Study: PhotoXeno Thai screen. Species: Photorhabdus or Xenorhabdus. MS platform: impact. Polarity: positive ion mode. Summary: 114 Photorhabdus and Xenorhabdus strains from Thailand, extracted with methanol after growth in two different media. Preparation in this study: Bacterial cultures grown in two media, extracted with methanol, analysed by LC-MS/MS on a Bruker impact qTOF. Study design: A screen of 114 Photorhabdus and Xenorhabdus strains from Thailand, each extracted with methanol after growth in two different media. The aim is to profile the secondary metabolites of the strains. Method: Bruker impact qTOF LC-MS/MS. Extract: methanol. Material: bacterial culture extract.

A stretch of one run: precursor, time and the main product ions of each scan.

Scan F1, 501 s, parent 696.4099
99.0800 : 5, 102.0667 : 63, 113.0584 : 9, 117.0902 : 18, 124.0800 : 61, 131.0696 : 9, 133.0853 : 100, 134.0888 : 8, 144.0761 : 32, 146.0931 : 33
155.0986 : 17, 166.0900 : 24, 168.1066 : 16, 177.1120 : 50, 188.1040 : 25, 190.1197 : 7, 193.1111 : 5, 199.1254 : 8, 210.1166 : 8, 221.1375 : 10
232.1304 : 8, 254.1409 : 6

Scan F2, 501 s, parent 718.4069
99.0797 : 8, 102.0665 : 57, 113.0592 : 6, 117.0905 : 17, 124.0798 : 57, 131.0696 : 11, 133.0856 : 100, 134.0885 : 6, 144.0768 : 31, 146.0932 : 32
155.0989 : 14, 166.0906 : 20, 168.1073 : 16, 177.1122 : 51, 178.1145 : 5, 188.1026 : 12, 190.1209 : 6, 199.1263 : 6, 210.1171 : 7, 221.1386 : 12
232.1290 : 5, 254.1424 : 6

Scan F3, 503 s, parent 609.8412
99.0790 : 5, 102.0664 : 70, 113.0581 : 5, 115.0741 : 7, 117.0899 : 9, 124.0797 : 56, 131.0700 : 7, 133.0853 : 100, 134.0887 : 4, 144.0765 : 18
146.0932 : 30, 155.0989 : 16, 166.0894 : 11, 168.1066 : 12, 177.1119 : 30, 188.1021 : 10, 190.1180 : 4, 199.1252 : 4, 210.1163 : 6, 221.1389 : 11
232.1292 : 5, 254.1408 : 4

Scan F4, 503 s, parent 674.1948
99.0796 : 14, 102.0663 : 41, 117.0902 : 20, 124.0799 : 53, 131.0693 : 8, 133.0853 : 100, 144.0761 : 21, 146.0932 : 39, 155.0986 : 19, 157.1215 : 8
166.0899 : 24, 168.1071 : 25, 177.1121 : 64, 188.1026 : 16, 190.1201 : 11, 199.1253 : 16, 210.1165 : 14, 221.1384 : 26, 232.1289 : 11, 243.1510 : 13
254.1427 : 9, 265.1648 : 13

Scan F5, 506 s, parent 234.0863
97.9941 : 12, 101.0410 : 14, 103.0531 : 29, 104.0496 : 100, 105.0324 : 18, 106.0361 : 11, 119.0471 : 16, 120.0831 : 26, 121.0256 : 12, 128.0501 : 27
129.0504 : 17, 135.8899 : 12, 136.9807 : 11, 151.0564 : 13, 159.0413 : 13, 160.0139 : 12, 168.0529 : 11, 194.0957 : 13, 206.0987 : 21, 212.1063 : 13
216.0812 : 14, 218.1967 : 17

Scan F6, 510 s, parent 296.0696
116.0486 : 17, 121.0098 : 3, 133.0100 : 90, 134.0154 : 12, 135.0063 : 3, 135.0257 : 8, 142.0854 : 3, 161.0060 : 5, 172.0219 : 2, 248.2008 : 4
250.0682 : 3, 278.0635 : 100, 279.0664 : 19, 280.0617 : 5, 294.2073 : 4

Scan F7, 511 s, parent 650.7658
99.0794 : 7, 102.0664 : 62, 113.0598 : 5, 115.0745 : 7, 117.0898 : 15, 124.0797 : 50, 131.0693 : 8, 133.0854 : 100, 134.0891 : 6, 144.0764 : 25
146.0931 : 28, 155.0983 : 13, 157.1210 : 5, 166.0901 : 17, 168.1068 : 10, 177.1122 : 36, 188.1023 : 12, 190.1198 : 4, 210.1156 : 6, 221.1383 : 9
313.0766 : 7, 357.0673 : 7

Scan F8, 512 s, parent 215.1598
95.0835 : 21, 98.0583 : 22, 109.1005 : 16, 115.0531 : 35, 117.0692 : 37, 121.0106 : 17, 126.0309 : 23, 128.0624 : 47, 129.0681 : 17, 130.0618 : 21
133.0119 : 17, 134.9543 : 20, 143.0717 : 38, 144.0800 : 100, 153.0600 : 22, 155.0591 : 30, 157.0723 : 18, 164.0143 : 18, 165.1649 : 17, 168.0820 : 18
211.1361 : 22, 212.1387 : 22

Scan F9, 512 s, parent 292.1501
116.0484 : 11, 121.0101 : 2, 133.0100 : 69, 134.0165 : 7, 135.0258 : 7, 161.0059 : 5, 172.0226 : 3, 248.2007 : 5, 276.1960 : 2, 278.0634 : 100
279.0666 : 11

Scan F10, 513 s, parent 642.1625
99.0791 : 10, 102.0663 : 61, 113.0597 : 5, 115.0750 : 7, 117.0899 : 17, 124.0799 : 54, 131.0696 : 6, 133.0854 : 100, 134.0882 : 5, 144.0763 : 25
146.0931 : 35, 155.0986 : 13, 157.1220 : 6, 166.0899 : 19, 168.1071 : 13, 175.0965 : 4, 177.1121 : 39, 178.1153 : 4, 188.1025 : 13, 190.1192 : 6
210.1161 : 6, 221.1386 : 8

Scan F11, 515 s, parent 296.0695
116.0483 : 9, 121.0100 : 3, 133.0101 : 59, 134.0157 : 8, 135.0255 : 7, 161.0069 : 3, 172.0220 : 2, 248.2010 : 5, 253.0432 : 5, 254.0516 : 3
278.0635 : 100, 279.0670 : 19, 280.0600 : 5, 283.0897 : 3, 294.2072 : 5

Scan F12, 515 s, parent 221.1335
96.9364 : 24, 105.0689 : 29, 105.9150 : 20, 106.0632 : 28, 107.0487 : 21, 118.0667 : 19, 119.0004 : 21, 119.0537 : 28, 120.0812 : 26, 120.9237 : 21
121.0645 : 29, 121.0915 : 21, 128.0496 : 18, 130.0658 : 22, 134.9550 : 71, 140.9893 : 24, 144.0818 : 83, 145.0821 : 19, 146.0597 : 24, 149.0227 : 100
165.0547 : 31, 174.0916 : 20
